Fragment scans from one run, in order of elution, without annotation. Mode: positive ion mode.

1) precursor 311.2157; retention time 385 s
93.068 (7%) 95.085 (7%) 105.032 (49%) 109.100 (8%) 123.042 (9%) 125.095 (7%) 149.057 (100%) 165.088 (9%)
193.118 (57%) 194.123 (8%)

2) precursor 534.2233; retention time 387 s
105.032 (9%) 113.057 (3%) 149.057 (100%) 150.060 (10%) 193.082 (10%) 351.137 (3%)

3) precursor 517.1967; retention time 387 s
105.032 (12%) 113.058 (3%) 149.057 (100%) 150.060 (10%) 193.082 (5%)

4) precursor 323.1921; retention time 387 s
109.003 (11%) 136.998 (100%) 138.001 (3%) 155.008 (15%) 211.068 (4%)

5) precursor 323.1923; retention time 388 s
109.003 (12%) 136.997 (100%) 138.001 (3%) 155.008 (13%) 211.069 (3%)

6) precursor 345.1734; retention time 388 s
105.032 (94%) 106.035 (9%) 163.072 (73%) 164.074 (7%) 215.041 (8%) 233.051 (14%) 289.113 (51%) 290.116 (7%)
343.170 (4%) 345.173 (100%)

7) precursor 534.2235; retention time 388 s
105.032 (9%) 113.057 (3%) 149.057 (100%) 150.061 (11%) 193.083 (9%) 351.136 (3%)

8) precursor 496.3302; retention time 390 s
86.096 (5%) 104.106 (22%) 124.998 (7%) 184.070 (100%) 185.073 (6%) 258.104 (3%) 313.268 (5%) 478.319 (4%)
496.330 (18%)

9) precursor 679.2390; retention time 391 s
133.083 (2%) 337.098 (50%) 338.101 (11%) 361.190 (3%) 362.195 (3%) 365.129 (100%) 366.131 (25%) 367.131 (4%)
677.396 (3%)

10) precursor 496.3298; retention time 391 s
86.096 (5%) 104.106 (25%) 124.998 (6%) 184.070 (100%) 185.073 (6%) 258.106 (3%) 313.267 (5%) 478.319 (4%)
496.330 (17%)

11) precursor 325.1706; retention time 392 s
98.983 (36%) 105.033 (4%) 107.083 (4%) 110.982 (24%) 136.997 (13%) 138.977 (63%) 155.008 (3%) 156.987 (100%)
213.049 (6%) 215.019 (4%)

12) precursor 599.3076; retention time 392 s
95.084 (4%) 135.114 (4%) 155.007 (15%) 173.018 (4%) 261.104 (4%) 265.248 (3%) 335.067 (4%) 339.283 (100%)
340.285 (25%) 365.128 (6%)

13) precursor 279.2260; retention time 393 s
67.055 (39%) 79.054 (23%) 81.069 (100%) 93.069 (25%) 95.084 (100%) 107.085 (21%) 109.099 (27%) 121.099 (16%)
131.084 (15%) 135.114 (19%)

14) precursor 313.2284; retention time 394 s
105.032 (38%) 106.036 (2%) 149.057 (100%) 150.061 (5%) 313.229 (13%)

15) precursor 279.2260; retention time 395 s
67.054 (37%) 79.055 (16%) 81.069 (91%) 93.068 (19%) 95.084 (100%) 107.084 (20%) 109.099 (32%) 121.099 (12%)
131.083 (12%) 135.114 (12%)

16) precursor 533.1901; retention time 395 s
105.032 (85%) 163.072 (72%) 197.008 (9%) 215.017 (12%) 362.120 (83%) 363.123 (10%) 399.104 (10%) 503.127 (100%)
504.131 (32%) 521.137 (12%)

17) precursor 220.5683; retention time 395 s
77.039 (8%) 95.048 (12%) 105.032 (74%) 106.037 (6%) 150.981 (28%) 160.987 (14%) 168.990 (11%) 178.997 (35%)
197.008 (62%) 215.017 (100%)

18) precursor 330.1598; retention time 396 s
105.032 (71%) 109.099 (9%) 149.057 (100%) 160.988 (11%) 163.073 (11%) 178.998 (14%) 197.008 (34%) 215.018 (49%)
217.071 (8%) 283.112 (9%)

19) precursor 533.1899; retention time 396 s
105.032 (99%) 163.072 (73%) 197.009 (9%) 215.018 (13%) 362.120 (79%) 363.124 (9%) 399.104 (11%) 503.126 (100%)
504.131 (31%) 521.137 (13%)

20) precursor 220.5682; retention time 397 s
95.048 (15%) 105.032 (100%) 150.980 (31%) 160.987 (11%) 168.991 (19%) 178.997 (37%) 183.996 (9%) 197.008 (78%)
215.018 (99%) 216.021 (13%)

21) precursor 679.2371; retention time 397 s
333.196 (9%) 334.200 (6%) 335.185 (4%) 337.097 (100%) 338.101 (19%) 339.103 (3%) 353.192 (3%) 365.128 (63%)
366.131 (17%) 676.389 (3%)

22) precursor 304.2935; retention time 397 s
91.054 (97%) 92.058 (3%) 105.069 (5%) 133.103 (3%) 145.100 (6%) 157.099 (3%) 197.013 (3%) 212.233 (100%)
213.236 (18%) 304.293 (76%)

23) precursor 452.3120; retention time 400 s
89.059 (20%) 111.042 (13%) 145.119 (27%) 155.067 (100%) 157.083 (24%) 163.130 (43%) 173.078 (13%) 217.102 (16%)
255.154 (10%) 317.189 (20%)

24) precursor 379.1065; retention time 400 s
95.048 (3%) 105.032 (75%) 106.035 (4%) 163.072 (100%) 164.077 (11%) 379.107 (3%)

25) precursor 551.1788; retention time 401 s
105.032 (11%) 149.057 (100%) 150.060 (10%) 193.082 (6%)

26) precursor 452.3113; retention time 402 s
89.059 (21%) 105.031 (17%) 145.120 (26%) 149.058 (16%) 155.067 (100%) 157.083 (20%) 163.129 (52%) 173.076 (21%)
217.102 (23%) 317.188 (22%)

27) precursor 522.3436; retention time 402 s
86.096 (4%) 104.105 (22%) 124.997 (7%) 184.069 (100%) 185.072 (7%) 258.105 (2%) 339.281 (4%) 504.331 (3%)
522.345 (22%)

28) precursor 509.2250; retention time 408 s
105.032 (90%) 163.072 (100%) 184.069 (15%) 301.102 (32%) 362.119 (83%) 381.092 (14%) 399.101 (64%) 400.106 (14%)
503.124 (91%) 504.129 (29%)

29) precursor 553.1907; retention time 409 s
105.033 (12%) 106.048 (5%) 133.082 (4%) 149.055 (9%) 163.071 (11%) 333.085 (28%) 334.090 (4%) 431.156 (16%)
432.160 (4%) 553.191 (100%)

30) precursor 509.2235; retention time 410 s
104.105 (26%) 105.031 (95%) 163.071 (99%) 184.069 (34%) 301.101 (34%) 362.119 (100%) 381.091 (20%) 399.101 (56%)
503.125 (93%) 504.126 (23%)

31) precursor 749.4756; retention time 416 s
89.062 (51%) 121.066 (24%) 133.087 (100%) 166.093 (20%) 177.114 (50%) 247.208 (57%) 291.234 (48%) 746.448 (73%)
746.951 (61%) 747.453 (30%)

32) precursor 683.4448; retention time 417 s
89.062 (59%) 121.067 (39%) 133.089 (100%) 165.094 (23%) 177.115 (43%) 247.210 (63%) 291.237 (42%) 680.412 (90%)
680.915 (67%) 681.416 (34%)

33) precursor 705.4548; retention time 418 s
89.062 (56%) 121.067 (32%) 133.089 (100%) 144.080 (23%) 177.115 (45%) 247.209 (61%) 291.236 (44%) 702.427 (94%)
702.928 (71%) 703.430 (41%)

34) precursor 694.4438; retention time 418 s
89.062 (60%) 121.067 (27%) 133.088 (100%) 144.079 (24%) 177.115 (54%) 247.210 (74%) 291.237 (56%) 407.209 (34%)
451.238 (38%) 495.263 (26%)

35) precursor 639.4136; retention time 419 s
89.062 (47%) 121.067 (35%) 133.089 (72%) 165.094 (17%) 177.116 (33%) 247.210 (47%) 291.237 (28%) 636.386 (100%)
636.888 (67%) 637.389 (37%)

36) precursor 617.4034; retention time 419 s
89.062 (41%) 121.067 (37%) 133.089 (71%) 177.115 (31%) 247.210 (45%) 291.237 (25%) 540.015 (32%) 614.373 (100%)
614.874 (68%) 615.376 (33%)

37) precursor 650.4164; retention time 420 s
89.062 (66%) 121.067 (32%) 133.089 (100%) 144.080 (28%) 177.116 (48%) 247.210 (77%) 291.237 (60%) 407.210 (36%)
451.238 (39%) 495.264 (28%)

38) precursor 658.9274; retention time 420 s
89.062 (55%) 121.067 (38%) 133.089 (100%) 144.080 (30%) 165.094 (22%) 166.093 (23%) 177.115 (50%) 247.210 (67%)
291.237 (51%) 451.238 (24%)

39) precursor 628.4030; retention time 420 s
89.063 (62%) 121.067 (33%) 133.089 (100%) 144.080 (25%) 177.115 (39%) 247.209 (71%) 291.237 (43%) 407.212 (29%)
451.237 (35%) 495.262 (24%)

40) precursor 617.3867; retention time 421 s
89.062 (7%) 121.067 (6%) 133.088 (11%) 177.115 (5%) 247.209 (8%) 540.013 (9%) 614.369 (18%) 614.871 (11%)
615.374 (5%) 617.379 (100%)

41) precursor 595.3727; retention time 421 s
89.062 (7%) 121.067 (6%) 133.088 (10%) 177.115 (4%) 247.210 (6%) 291.235 (3%) 592.356 (16%) 592.858 (11%)
593.360 (5%) 595.366 (100%)

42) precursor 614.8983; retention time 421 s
89.062 (61%) 121.067 (53%) 133.088 (100%) 144.079 (25%) 166.094 (24%) 177.115 (49%) 247.209 (68%) 291.236 (42%)
319.230 (29%) 451.234 (26%)

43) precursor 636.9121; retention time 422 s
89.062 (61%) 121.067 (40%) 133.088 (100%) 144.080 (26%) 149.099 (21%) 165.094 (22%) 177.115 (45%) 247.209 (54%)
291.237 (40%) 407.210 (22%)

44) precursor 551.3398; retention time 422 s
89.062 (6%) 121.067 (7%) 133.088 (9%) 177.114 (4%) 247.210 (6%) 451.234 (3%) 548.328 (17%) 548.829 (12%)
549.330 (7%) 551.337 (100%)

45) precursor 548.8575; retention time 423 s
89.062 (70%) 121.067 (92%) 133.088 (100%) 149.062 (64%) 163.078 (53%) 165.093 (31%) 177.115 (50%) 247.210 (64%)
291.234 (38%) 451.237 (40%)

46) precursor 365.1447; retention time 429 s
105.036 (6%) 147.122 (4%) 243.107 (5%) 251.088 (4%) 362.242 (5%) 363.260 (33%) 365.143 (100%)

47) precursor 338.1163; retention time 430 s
105.036 (25%) 109.104 (21%) 163.079 (18%) 207.059 (20%) 233.072 (17%) 251.084 (19%) 321.213 (20%) 335.194 (18%)
338.115 (100%)

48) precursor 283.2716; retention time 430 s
81.073 (60%) 83.089 (63%) 93.074 (80%) 95.089 (77%) 97.068 (56%) 97.104 (74%) 107.089 (99%) 121.105 (85%)
135.121 (100%) 149.137 (65%)

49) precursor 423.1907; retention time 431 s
301.150 (32%) 302.151 (4%) 339.230 (7%) 353.212 (2%) 357.240 (6%) 371.219 (5%) 375.249 (2%) 420.293 (25%)
421.297 (7%) 423.189 (100%)

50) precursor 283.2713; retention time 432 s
81.074 (58%) 83.089 (56%) 93.073 (76%) 95.089 (89%) 97.069 (68%) 97.104 (64%) 107.090 (100%) 121.105 (64%)
135.121 (98%) 149.137 (72%)

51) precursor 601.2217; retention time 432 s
133.090 (2%) 233.085 (16%) 265.260 (4%) 283.271 (4%) 381.105 (20%) 382.109 (4%) 479.180 (11%) 480.187 (3%)
599.374 (2%) 601.222 (100%)

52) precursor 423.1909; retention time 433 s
180.995 (14%) 301.150 (37%) 302.154 (8%) 339.230 (22%) 353.213 (7%) 357.239 (19%) 371.222 (8%) 420.291 (45%)
421.297 (14%) 423.190 (100%)

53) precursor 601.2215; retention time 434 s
133.090 (2%) 233.085 (21%) 234.089 (3%) 261.117 (2%) 381.105 (26%) 382.109 (5%) 479.181 (14%) 480.185 (4%)
599.373 (2%) 601.222 (100%)

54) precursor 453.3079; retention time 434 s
89.064 (15%) 133.089 (10%) 177.117 (5%) 251.060 (10%) 251.089 (7%) 428.287 (5%) 450.299 (42%) 450.801 (31%)
451.295 (9%) 453.308 (100%)

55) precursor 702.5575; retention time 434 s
85.105 (9%) 89.064 (44%) 133.090 (100%) 177.117 (48%) 221.143 (13%) 363.259 (12%) 365.145 (29%) 503.319 (9%)
685.533 (21%) 702.556 (43%)

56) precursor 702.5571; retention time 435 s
85.105 (13%) 89.063 (50%) 127.153 (8%) 131.075 (8%) 133.090 (100%) 177.118 (58%) 221.145 (11%) 365.145 (19%)
685.529 (22%) 702.558 (41%)

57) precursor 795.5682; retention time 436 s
133.089 (1%) 177.117 (1%) 264.278 (2%) 518.505 (1%) 536.519 (1%) 792.493 (1%) 792.624 (1%) 792.992 (1%)
793.497 (1%) 795.568 (100%)

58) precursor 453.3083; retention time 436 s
89.063 (11%) 133.090 (13%) 177.120 (5%) 205.055 (4%) 251.086 (6%) 428.281 (6%) 450.297 (41%) 450.798 (26%)
451.296 (12%) 453.308 (100%)

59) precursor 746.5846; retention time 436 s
85.105 (11%) 89.064 (49%) 133.090 (100%) 134.094 (13%) 177.117 (65%) 221.145 (17%) 315.299 (10%) 729.557 (32%)
730.562 (12%) 746.584 (68%)

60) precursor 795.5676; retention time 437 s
133.089 (1%) 177.116 (1%) 264.275 (2%) 478.267 (1%) 518.508 (1%) 698.581 (1%) 792.628 (1%) 793.548 (1%)
795.567 (100%)

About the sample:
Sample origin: Homo sapiens
MS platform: maXis
Preparation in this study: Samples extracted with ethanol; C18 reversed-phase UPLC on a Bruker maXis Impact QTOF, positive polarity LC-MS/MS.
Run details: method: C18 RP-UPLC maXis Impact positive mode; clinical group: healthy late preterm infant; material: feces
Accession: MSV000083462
